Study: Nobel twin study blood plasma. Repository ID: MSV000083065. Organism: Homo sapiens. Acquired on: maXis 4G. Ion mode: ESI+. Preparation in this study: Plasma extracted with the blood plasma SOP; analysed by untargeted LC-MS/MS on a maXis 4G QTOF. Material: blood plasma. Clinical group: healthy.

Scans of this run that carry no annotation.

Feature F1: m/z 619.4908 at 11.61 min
MZ: 619.493 339.250 617.477 337.235 340.252 184.073 616.473 338.233 269.940 335.222 393.964 212.926 183.961 290.931 149.097 109.106 245.943 440.949
Abundance: 100.0 50.6 19.6 5.4 3.5 2.7 1.6 1.5 1.5 1.4 1.4 1.3 1.2 1.2 1.2 1.1 1.1 1.1

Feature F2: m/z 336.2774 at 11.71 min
MZ: 184.074 250.257 151.015 251.257 265.252 249.079 325.198 125.062 301.244 95.085 313.197 303.193 185.021 277.153 303.307 247.242 125.094 130.986
Abundance: 100.0 54.2 24.1 17.8 17.8 15.7 15.0 14.3 14.0 13.6 13.6 12.9 12.6 12.6 12.2 11.5 11.2 10.8

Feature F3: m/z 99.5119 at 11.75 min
MZ: 88.004 97.009 78.999 89.001 98.007 83.995
Abundance: 100.0 96.2 31.6 23.7 8.6 7.1

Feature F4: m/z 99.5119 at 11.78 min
MZ: 88.004 97.010 79.000 91.004 98.004
Abundance: 100.0 52.6 32.4 15.2 12.7

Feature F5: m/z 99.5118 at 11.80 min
MZ: 97.009 88.004 98.007 78.998
Abundance: 100.0 48.7 26.5 21.9

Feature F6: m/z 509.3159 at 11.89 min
MZ: 509.317 86.097 124.999 506.359 149.133 99.077 184.074 187.007 151.145 507.385 337.175 85.028 257.266 109.102 196.915 252.195 267.118 339.163
Abundance: 100.0 18.4 16.7 13.9 12.9 11.7 11.7 11.4 11.2 10.9 10.4 10.2 10.2 9.0 9.0 8.7 8.5 8.5

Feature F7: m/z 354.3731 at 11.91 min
MZ: 354.373 284.294 184.074 313.304 97.063 293.215 245.225 110.954 285.294 236.241 310.310 321.186 230.142 158.152 303.263 130.124 191.187 248.253
Abundance: 100.0 11.9 6.0 3.2 2.4 2.0 1.9 1.6 1.6 1.5 1.4 1.3 1.3 1.3 1.2 1.2 1.1 1.1

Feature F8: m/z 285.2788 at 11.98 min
MZ: 285.282 261.891 275.265 244.130 243.885 135.121 153.129 181.161 99.116 167.143 167.050 279.895 224.866 177.163 257.244 228.900 192.877 89.059
Abundance: 100.0 11.9 9.0 8.9 8.0 7.9 6.8 6.3 5.9 5.4 5.3 5.3 4.9 4.6 4.5 4.4 4.3 4.1

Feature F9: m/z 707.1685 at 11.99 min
MZ: 707.169 184.073 704.572 703.567 705.577 373.099 185.077 281.049 300.067 125.000 299.058 371.099 223.064 225.045 372.105 226.044 301.061 184.041
Abundance: 100.0 74.5 13.4 11.2 9.8 8.1 5.9 5.8 5.6 5.0 4.9 4.8 4.4 4.4 4.4 4.3 4.2 4.2

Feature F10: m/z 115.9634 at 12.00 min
MZ: 115.964 116.071 116.103 116.046
Abundance: 100.0 31.2 5.9 4.8

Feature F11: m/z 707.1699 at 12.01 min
MZ: 184.073 707.169 703.572 704.581 223.067 185.078 373.099 124.999 358.073 447.130 446.114 357.071 374.093 299.062 342.008 86.096 355.072 356.069
Abundance: 100.0 48.9 20.7 12.4 12.1 9.6 8.6 7.4 6.5 5.7 5.7 5.3 5.1 4.6 4.4 4.3 3.9 3.8

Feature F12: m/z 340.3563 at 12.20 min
MZ: 340.358 264.268 184.075 338.341 337.263 116.108 215.895 279.088 132.987 85.027 95.085 255.087 164.149 175.991 88.075 135.119 236.248 338.204
Abundance: 100.0 10.2 9.9 6.1 4.9 4.8 4.3 3.8 3.6 3.4 3.4 3.1 3.0 3.0 2.8 2.8 2.8 2.8

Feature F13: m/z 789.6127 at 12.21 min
MZ: 184.073 786.600 787.605 185.076 124.999 785.590 86.095
Abundance: 100.0 24.9 10.5 8.7 6.0 5.1 2.7

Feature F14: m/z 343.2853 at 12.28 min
MZ: 184.073 264.269 265.271 86.097 343.283 125.000 185.075 236.235 82.063 256.263 250.253 265.767 264.221 109.102 123.084 107.066 161.132 207.092
Abundance: 100.0 68.2 18.0 7.7 7.6 6.5 5.8 5.6 4.4 3.6 3.5 3.3 3.1 2.9 2.7 2.6 2.6 2.4

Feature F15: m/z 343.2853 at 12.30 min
MZ: 184.072 264.269 265.272 125.000 343.289 185.076 86.096 85.100 236.235 256.264 95.085 265.236 341.160 239.236
Abundance: 100.0 44.3 12.8 11.0 6.4 5.0 4.2 4.1 3.6 3.0 2.9 2.6 2.2 2.0

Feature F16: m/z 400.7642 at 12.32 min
MZ: 184.073 389.256 380.248 389.754 380.750 390.256 294.163 371.243 185.076 390.754 381.245 371.747 124.998 295.160 86.096 264.269 390.217 391.260
Abundance: 100.0 66.4 42.5 40.2 23.8 22.5 22.0 21.7 19.6 17.1 16.5 11.4 9.2 9.2 8.5 8.3 7.3 7.3

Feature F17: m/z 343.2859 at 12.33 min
MZ: 184.072 264.270 265.274 256.265 86.095 185.076 125.002 343.287 85.100 222.223 135.117 82.064 264.231 83.080 109.101 196.148
Abundance: 100.0 60.7 11.8 11.5 8.4 7.3 4.0 4.0 3.5 3.5 2.9 2.9 2.8 2.8 2.7 2.1

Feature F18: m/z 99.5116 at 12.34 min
MZ: 88.004 97.009 98.001 79.000 79.996
Abundance: 100.0 98.3 49.0 43.1 16.7

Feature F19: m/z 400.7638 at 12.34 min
MZ: 389.257 184.073 390.255 389.759 380.249 371.247 294.157 390.756 380.752 185.079 124.999 381.250 372.244 371.745 378.750 387.760 295.153 391.245
Abundance: 100.0 98.2 38.1 36.4 31.8 27.3 17.4 15.1 13.1 10.2 10.1 9.2 8.0 7.8 7.7 7.5 7.4 6.7

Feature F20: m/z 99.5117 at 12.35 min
MZ: 88.005 97.008 89.002 84.943
Abundance: 100.0 94.7 17.7 15.0

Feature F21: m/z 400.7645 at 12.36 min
MZ: 184.074 389.257 390.258 380.753 371.247 389.755 381.251 380.252 390.755 125.001 293.153 185.080 294.158 372.253 86.095 301.163 391.262 171.031
Abundance: 100.0 80.0 21.2 21.1 20.2 19.9 17.7 16.5 14.3 12.4 9.6 6.9 6.9 6.9 6.6 6.4 6.4 6.2

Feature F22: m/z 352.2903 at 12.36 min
MZ: 184.073 264.268 265.272 343.286 185.076 124.999 86.096 256.263 343.788 236.239
Abundance: 100.0 60.5 14.5 13.6 7.8 5.2 5.0 4.7 4.4 3.2

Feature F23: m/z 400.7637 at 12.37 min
MZ: 184.073 389.256 389.757 380.250 390.259 372.239 371.747 390.762 371.244 295.151 381.252 294.153 391.255 380.752 185.076 293.149 302.157 242.013
Abundance: 100.0 93.0 53.3 35.6 22.1 19.1 17.1 12.4 12.3 10.4 10.1 8.5 8.3 7.5 7.4 6.3 6.1 5.4

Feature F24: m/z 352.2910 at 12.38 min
MZ: 184.073 264.269 343.287 265.273 124.999 185.076 86.095 256.263 343.788 239.238 236.240
Abundance: 100.0 64.0 13.9 12.8 11.4 7.4 4.6 4.4 4.3 3.1 2.5

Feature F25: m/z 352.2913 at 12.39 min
MZ: 184.073 264.268 265.271 125.000 343.286 86.095 185.075 236.239 256.264 343.788 95.085 85.101
Abundance: 100.0 65.4 10.9 8.5 8.3 7.0 6.2 5.8 2.8 2.6 2.4 2.3

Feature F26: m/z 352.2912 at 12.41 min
MZ: 184.074 264.268 265.272 125.000 343.285 236.240 343.789 86.095 185.078 256.262 85.101 95.086
Abundance: 100.0 71.9 13.4 12.1 10.8 6.4 4.9 4.8 4.1 3.0 2.5 2.3

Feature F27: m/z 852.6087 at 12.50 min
MZ: 184.073 834.605 832.588 850.599 849.582 848.579 808.001 833.587 185.075 852.612 665.506 666.517 835.608 125.001 86.096 789.511
Abundance: 100.0 15.7 12.0 9.8 7.8 7.8 5.9 5.7 5.5 5.4 5.1 5.0 4.5 4.2 2.5 2.0

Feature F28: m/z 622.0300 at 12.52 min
MZ: 622.030 539.992 339.252 619.493 247.929 213.111 228.907 168.111 618.494 395.988 618.588 620.495 123.009 137.097 212.916 619.664 179.946 413.325
Abundance: 100.0 11.6 6.9 6.9 5.9 5.6 5.5 5.4 5.4 5.2 5.2 5.1 5.0 4.8 4.4 4.4 4.3 4.3

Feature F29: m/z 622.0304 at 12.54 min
MZ: 622.028 540.008 415.970 186.966 329.954 264.270 618.480 204.974 475.987 229.921 247.172 339.278 350.979 619.389 254.921 555.563 400.255 104.093
Abundance: 100.0 13.5 8.4 7.9 7.5 6.1 6.0 5.8 5.6 5.5 4.9 4.9 4.9 4.8 4.6 4.6 4.5 4.4

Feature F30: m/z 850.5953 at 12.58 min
MZ: 184.073 832.589 850.592 834.598 808.001 833.585 124.999 835.607 185.074 665.515 848.584 146.982 666.521 789.498 86.096 355.067
Abundance: 100.0 14.0 12.0 11.0 9.2 8.6 6.5 5.1 4.4 4.4 3.7 3.3 2.7 2.5 2.3 2.1

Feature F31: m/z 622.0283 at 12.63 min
MZ: 622.026 619.493 620.512 339.250 243.939 287.946 477.993 274.926 321.246 619.373 241.072 557.993 101.067 200.105 254.927 395.974 136.124 151.149
Abundance: 100.0 28.7 11.2 11.0 9.9 7.6 7.6 7.4 7.1 6.8 6.7 5.7 5.6 5.6 5.4 5.4 5.3 5.1

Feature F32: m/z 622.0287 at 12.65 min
MZ: 622.031 539.999 619.503 477.988 243.937 155.069 619.430 289.947 393.968 455.981 329.954 115.080 343.219 349.206 558.007 536.236 274.934 272.942
Abundance: 100.0 13.3 11.7 7.3 5.7 5.6 5.3 4.9 4.8 4.5 4.4 4.2 4.2 4.2 4.2 3.8 3.8 3.7

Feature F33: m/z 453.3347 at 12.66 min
MZ: 453.332 187.036 451.223 184.078 104.098 422.285 450.280 199.013 289.239 293.142 406.208 413.703 181.051 254.968 369.257 412.199 109.067 167.008
Abundance: 100.0 62.5 14.0 12.4 8.0 8.0 7.7 6.0 6.0 5.9 5.9 5.9 5.7 5.5 5.5 5.4 5.2 5.2

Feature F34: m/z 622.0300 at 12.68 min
MZ: 622.029 619.499 620.501 540.005 477.982 414.958 229.923 618.529 291.936 269.943 475.993 349.946 455.998 397.763 289.936 184.078 344.225 393.954
Abundance: 100.0 20.5 12.0 9.3 8.1 6.7 5.9 5.9 5.7 5.2 5.2 4.9 4.9 4.6 4.3 4.2 4.2 4.2

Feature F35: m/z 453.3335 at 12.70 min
MZ: 453.333 187.036 188.042 205.044 375.172 261.036 451.270 193.071 226.950 379.214 222.081 451.321 156.979 274.004 289.791 252.063 403.934 206.059
Abundance: 100.0 73.6 9.7 7.9 4.2 4.0 4.0 3.5 3.3 3.2 3.0 3.0 2.9 2.9 2.9 2.9 2.9 2.8

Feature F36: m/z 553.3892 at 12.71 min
MZ: 553.392 313.182 528.000 550.635 314.184 124.086 536.996 117.961 499.455 535.506 81.068 159.015 551.360 279.239 391.173 281.235 423.445 98.071
Abundance: 100.0 43.2 11.5 8.4 6.9 5.5 5.5 4.4 4.3 3.9 3.8 3.8 3.7 3.6 3.6 3.1 3.0 2.8

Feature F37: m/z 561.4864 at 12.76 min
MZ: 561.480 559.520 559.458 161.130 293.251 419.370 221.154 195.137 558.468 105.071 283.281 324.844 557.469 558.507 222.037 291.235 137.134 235.175
Abundance: 100.0 87.4 75.2 42.8 36.5 32.9 29.3 27.9 27.9 23.9 23.9 23.9 23.0 21.2 20.7 18.5 18.0 18.0

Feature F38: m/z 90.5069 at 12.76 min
MZ: 88.004 78.996 79.997 84.944 83.994
Abundance: 100.0 17.0 13.0 12.2 5.2

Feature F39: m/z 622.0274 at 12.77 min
MZ: 622.027 619.507 620.506 245.937 475.994 212.907 190.097 618.594 185.955 190.910 252.924 227.928 373.965 352.938 232.158 191.004 228.906 243.943
Abundance: 100.0 12.9 8.3 7.1 5.3 5.0 4.9 4.8 4.6 4.3 4.3 4.2 4.2 4.0 3.8 3.8 3.7 3.7

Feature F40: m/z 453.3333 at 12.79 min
MZ: 453.336 187.037 188.042 184.074 450.256 450.291 139.147
Abundance: 100.0 99.0 8.2 4.3 2.6 2.3 2.2

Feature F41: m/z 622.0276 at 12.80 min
MZ: 622.033 619.488 331.956 540.004 558.031 270.919 287.956 619.411 620.511 172.991 619.537 618.505 313.310 620.473 259.208 323.153 227.990 477.942
Abundance: 100.0 13.0 7.9 7.6 7.3 6.5 5.7 5.7 4.8 4.6 4.6 4.4 4.2 4.2 4.0 4.0 3.8 3.8

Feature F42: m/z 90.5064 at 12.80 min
MZ: 88.004 89.003 79.998
Abundance: 100.0 28.0 18.2

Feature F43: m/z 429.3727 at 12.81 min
MZ: 429.371 167.070 165.091 163.113 175.075 184.071 179.069 143.012 139.078 97.102 427.362 401.349 191.106 416.363 219.143 189.128 165.025 426.759
Abundance: 100.0 37.7 29.5 21.6 15.1 12.4 10.2 8.9 8.7 8.2 8.2 7.1 7.0 6.7 6.0 5.7 5.6 5.6

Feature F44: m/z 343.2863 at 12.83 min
MZ: 184.073 264.269 265.272 185.077 341.166 113.061 256.270 124.997 186.075 123.118 262.256 86.096 153.053 85.103 320.223 236.230 341.265 166.062
Abundance: 100.0 67.8 15.4 9.3 8.8 7.4 7.1 6.2 5.5 4.8 4.7 4.6 4.5 4.4 4.4 4.2 4.2 4.0

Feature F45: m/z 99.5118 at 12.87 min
MZ: 88.004 97.010 98.006 78.999 79.998 89.002
Abundance: 100.0 67.7 39.9 19.8 14.8 12.5

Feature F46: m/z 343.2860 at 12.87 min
MZ: 184.074 264.269 341.253 185.075 236.232 186.081 107.048 301.100 125.000 180.062 341.311 231.115 279.904 82.066 265.273 313.072 85.101 266.282
Abundance: 100.0 46.4 14.6 13.0 9.0 8.3 6.4 6.4 6.2 6.2 6.0 5.8 5.7 5.4 5.2 4.9 4.8 4.8

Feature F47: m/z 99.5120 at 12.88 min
MZ: 88.003 97.008 89.001 78.998 97.997
Abundance: 100.0 30.5 11.6 4.9 4.6

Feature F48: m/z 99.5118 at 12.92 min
MZ: 88.003 97.008 78.997 89.002 92.998
Abundance: 100.0 77.5 52.2 23.6 21.4

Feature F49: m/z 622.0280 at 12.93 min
MZ: 622.029 619.529 618.524 540.007 619.408 477.996 598.573 290.935 338.341 618.611 415.949 457.980 125.002 415.987 475.979 545.350 331.956 620.513
Abundance: 100.0 9.0 7.1 5.9 5.9 5.5 5.2 5.0 5.0 4.8 4.6 4.5 4.3 4.1 4.1 4.0 3.8 3.8

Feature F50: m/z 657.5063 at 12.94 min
MZ: 657.508 184.070 343.243 319.231 655.631 321.100 324.249 623.458 654.381 339.214 655.497 624.472 221.080 297.232 115.111 186.018 142.014 249.091
Abundance: 100.0 6.8 4.8 4.5 3.7 3.6 3.6 3.4 3.4 3.3 3.3 3.2 3.0 3.0 2.8 2.8 2.7 2.7

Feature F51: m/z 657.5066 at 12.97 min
MZ: 657.508 623.479 619.406 185.011 655.491 375.239 124.087 433.262 625.427 186.016 199.129 627.419 124.997 182.101 123.037 283.290 425.232 654.908
Abundance: 100.0 8.6 6.5 6.3 5.4 5.0 3.7 3.7 3.6 3.5 3.5 3.5 3.4 3.4 3.1 3.0 3.0 3.0

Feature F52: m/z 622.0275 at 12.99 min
MZ: 622.031 413.976 540.004 290.928 124.092 147.951 457.024 539.569 264.274 373.966 183.950 619.416 285.947 475.981 287.946 228.913 477.995 152.978
Abundance: 100.0 6.6 5.2 4.4 4.2 4.0 3.9 3.9 3.9 3.5 3.4 3.4 3.3 3.3 3.2 3.1 3.1 3.0

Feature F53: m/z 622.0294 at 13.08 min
MZ: 622.031 540.003 393.971 248.918 620.446 413.972 558.027 287.942 618.528 289.937 329.955 619.413 475.994 274.929 619.445 311.945 332.933 267.939
Abundance: 100.0 12.1 7.1 6.4 5.4 5.4 5.1 4.4 4.3 4.2 4.1 4.0 3.9 3.7 3.7 3.5 3.5 3.4

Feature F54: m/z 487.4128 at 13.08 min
MZ: 487.412 485.381 375.178 101.060 113.127 485.247 164.150 420.185 137.138 473.488 138.063 477.114 179.013 409.409 469.444 149.135 375.320 445.964
Abundance: 100.0 18.5 5.0 4.5 4.0 3.7 3.6 3.6 3.4 3.4 3.3 3.2 3.1 3.1 3.1 2.7 2.7 2.7

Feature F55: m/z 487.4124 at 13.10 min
MZ: 487.412 485.379 471.427 118.085 470.895 181.163 78.075 83.081 442.464 449.303 133.100 178.987 251.274 328.100 368.173 97.066 261.027 281.046
Abundance: 100.0 18.2 5.6 4.0 4.0 4.0 3.9 3.8 3.8 3.8 3.7 3.7 3.7 3.7 3.4 3.1 3.0 3.0

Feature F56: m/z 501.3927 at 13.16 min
MZ: 501.392 235.095 499.382 199.053 191.906 236.095 471.134 225.043 103.038 189.059 203.060 342.118 369.285 179.060 193.013 277.156 285.812 498.431
Abundance: 100.0 13.5 7.6 6.0 4.9 4.2 3.9 3.7 3.5 3.5 3.5 3.5 3.5 3.4 3.3 3.3 3.3 3.3

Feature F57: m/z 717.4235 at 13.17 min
MZ: 184.072 717.427 497.276 575.498 441.229 498.285 185.075 364.169 715.556 282.272 605.446 81.069 713.566 95.087 714.533 137.098 383.161 151.116
Abundance: 100.0 85.4 71.5 24.9 14.4 13.0 11.5 9.9 7.9 6.7 6.2 5.7 5.7 5.5 5.5 5.4 5.4 5.3

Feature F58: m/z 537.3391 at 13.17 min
MZ: 537.340 282.279 123.114 489.798 535.317 508.829 333.287 490.799 317.791 226.085 452.153 306.865 525.328 252.834 425.821 200.009 421.186 247.982
Abundance: 100.0 21.7 9.8 8.4 8.4 7.0 6.4 6.3 6.2 5.9 5.9 5.7 5.7 5.6 5.3 5.2 5.2 5.0

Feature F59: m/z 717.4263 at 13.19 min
MZ: 497.280 184.072 717.429 441.216 498.279 575.502 715.614 125.001 576.506 161.130 614.649 442.220 237.077 185.074 369.372 497.194 190.900 383.150
Abundance: 100.0 91.7 46.6 23.6 14.2 11.7 8.3 7.3 7.3 6.9 6.6 6.5 6.1 6.0 5.9 5.8 5.1 5.1

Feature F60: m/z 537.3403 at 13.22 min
MZ: 537.339 282.287 95.085 489.811 465.238 336.797 216.886 170.113 202.066 156.074 223.060 312.302 356.153 193.200 382.215 521.259 127.034 270.878
Abundance: 100.0 24.5 9.1 8.8 7.3 6.5 6.0 5.7 5.7 5.6 5.6 5.5 5.3 5.2 5.0 5.0 4.8 4.8

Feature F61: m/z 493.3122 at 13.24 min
MZ: 493.311 489.804 491.345 387.804 215.999 280.034 491.305 181.027 165.049 331.800 419.250 122.977 274.263 184.076 471.788 318.793 125.094 155.070
Abundance: 100.0 12.8 9.7 7.6 6.8 6.4 6.4 6.3 6.1 5.7 5.7 4.9 4.9 4.7 4.6 4.5 4.2 4.2

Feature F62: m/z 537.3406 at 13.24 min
MZ: 537.343 282.276 489.814 318.793 535.313 408.785 341.159 426.792 286.049 135.113 203.033 123.044 171.057 251.811 310.064 535.478 247.252 283.278
Abundance: 100.0 16.0 12.0 11.2 8.4 7.9 7.6 7.4 7.1 6.8 6.8 6.3 6.1 6.1 6.1 5.9 5.8 5.6

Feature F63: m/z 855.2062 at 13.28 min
MZ: 855.211 355.071 184.073 299.063 373.099 371.101 305.980 223.064 372.107 445.120 356.076 357.067 225.045 146.981 851.515 281.052 851.581 285.010
Abundance: 100.0 44.7 37.7 27.2 23.8 22.4 21.4 20.2 20.1 16.5 14.9 14.8 13.5 12.4 11.3 10.5 10.4 10.0

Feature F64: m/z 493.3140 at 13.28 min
MZ: 493.312 329.071 184.073 457.436 296.849 316.862 132.988 191.997 491.285 209.088 404.728 479.192 89.057 190.963 129.091 323.219 489.797 97.101
Abundance: 100.0 8.3 7.6 7.2 6.9 6.7 5.8 5.8 5.8 5.7 5.7 5.7 5.6 5.1 5.0 5.0 4.9 4.7

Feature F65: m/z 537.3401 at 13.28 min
MZ: 537.342 282.277 489.814 336.798 308.811 283.281 535.317 194.868 422.718 159.113 503.509 90.979 421.166 469.800 117.960 148.049 454.112 246.836
Abundance: 100.0 18.1 12.4 8.6 8.5 8.3 7.5 6.5 6.5 6.4 6.4 6.0 5.4 5.4 5.2 5.2 5.2 5.1

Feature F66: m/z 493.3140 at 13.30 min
MZ: 493.313 104.107 491.292 165.124 285.803 227.092 255.091 405.880 97.104 474.285 265.141 479.240 235.135 381.102 125.096 219.008 164.925 172.123
Abundance: 100.0 9.6 9.4 8.7 8.5 8.2 7.8 7.8 7.3 7.3 6.9 6.8 6.6 6.0 5.9 5.9 5.7 5.7

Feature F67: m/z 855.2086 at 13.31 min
MZ: 855.206 184.074 146.980 372.102 851.605 445.115 371.090 373.102 299.062 355.067 852.491 851.497 149.043 357.069 266.997 305.973 104.105 356.073
Abundance: 100.0 39.3 21.8 21.5 20.3 19.9 19.3 18.5 15.7 15.1 14.5 14.3 14.2 13.9 12.3 11.1 10.8 10.7

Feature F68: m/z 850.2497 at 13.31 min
MZ: 184.074 808.007 355.072 371.099 305.978 667.523 446.122 285.008 341.017 300.067 665.517 299.056 356.067 668.525 791.526 297.079 809.004 360.037
Abundance: 100.0 89.3 88.7 68.8 51.4 37.9 35.8 27.1 25.0 23.7 22.6 22.2 21.4 20.5 20.3 18.4 18.4 17.8

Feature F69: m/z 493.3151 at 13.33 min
MZ: 493.310 152.117 299.805 471.795 487.808 489.804 319.139 453.317 408.786 184.075 376.257 429.985 461.389 82.943 162.877 334.808 174.876 454.319
Abundance: 100.0 6.8 6.5 6.4 6.2 5.8 5.6 5.6 5.3 5.0 5.0 5.0 5.0 4.9 4.9 4.9 4.6 4.6

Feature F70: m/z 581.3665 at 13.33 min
MZ: 581.367 155.067 295.291 579.504 268.120 111.116 123.116 184.072 207.072 461.460 413.814 579.360 260.074 208.061 263.092 355.055 487.184 496.749
Abundance: 100.0 12.7 8.6 7.5 7.1 7.0 7.0 7.0 7.0 6.8 6.0 6.0 5.8 5.6 5.6 5.6 5.6 5.6

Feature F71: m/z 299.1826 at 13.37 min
MZ: 299.184 253.102 253.177 266.993 133.096 140.118 297.276 221.192 162.889 171.090 213.894 241.103 243.083
Abundance: 100.0 15.9 15.9 15.0 14.4 12.6 12.3 9.9 6.9 6.9 6.6 6.6 6.6

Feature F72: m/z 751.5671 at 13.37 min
MZ: 184.073 751.571 568.509 609.527 124.997 692.497 86.096 385.275 610.541 146.980 185.074 693.495 161.130 280.272 583.474 749.550 749.572 613.558
Abundance: 100.0 17.4 10.9 7.9 7.3 5.9 5.5 4.3 3.9 3.3 3.2 3.0 2.7 2.5 2.5 2.3 2.3 2.2

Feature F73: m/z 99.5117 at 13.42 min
MZ: 97.008 88.005 98.002 88.999 92.950
Abundance: 100.0 65.1 42.0 17.5 5.7

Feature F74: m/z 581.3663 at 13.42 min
MZ: 581.361 213.047 578.653 579.461 212.938 162.903 105.071 545.483 193.122 253.092 271.156 184.982 282.275 142.132 186.085 579.288 177.005 202.047
Abundance: 100.0 10.4 8.8 8.7 7.9 7.6 7.0 7.0 6.5 6.5 6.3 6.2 6.2 6.0 6.0 6.0 5.8 5.8
